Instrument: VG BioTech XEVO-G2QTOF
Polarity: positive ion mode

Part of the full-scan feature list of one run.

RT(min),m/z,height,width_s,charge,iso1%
2.45,117.033,3.1e2,3,-,-
2.54,160.038,9.3e2,3,1,8
2.54,188.033,2.6e2,2,1,24
2.55,132.045,1.6e2,2,-,-
2.55,132.040,7.3e1,2,-,-
2.55,104.048,3.7e1,4,-,-
2.56,206.043,3.2e2,3,-,-
2.68,163.038,2.1e3,3,-,-
2.71,145.028,5.5e2,3,-,-
2.76,691.185,8.4e2,3,-,-
2.76,517.132,5.4e2,5,1,26
2.76,157.048,4.7e2,3,-,-
2.76,139.041,4.0e2,5,-,-
2.76,710.193,2.9e2,3,-,-
2.77,500.143,7.1e1,5,-,-
2.80,708.210,2.4e1,5,-,-
2.82,245.089,4.5e1,6,-,-
2.83,273.056,3.4e2,5,-,-
2.83,448.130,1.5e2,4,-,-
2.84,709.184,4.3e2,2,-,-
2.84,693.200,1.4e2,7,-,-
2.84,251.071,5.0e1,4,-,-
2.85,163.039,1.1e3,3,-,-
2.85,355.105,2.6e2,4,-,-
2.85,337.097,2.4e2,5,-,-
2.86,164.046,1.1e2,4,-,-
3.08,117.032,1.9e3,4,1,9
3.08,107.048,3.6e2,3,-,-
3.09,163.038,8.5e3,6,1,14
3.09,145.027,3.8e3,3,1,11
3.09,135.043,2.6e3,4,1,11
3.09,79.053,1.6e2,4,-,-
3.10,77.040,9.9e1,4,-,-
3.17,147.041,1.6e2,4,-,-
3.18,117.029,2.2e2,3,-,-
3.39,145.028,1.3e3,4,-,-
3.39,135.043,9.6e2,4,-,-
3.39,117.034,5.6e2,4,-,-
3.40,163.039,3.7e3,4,-,-
3.40,89.038,6.1e2,4,-,-
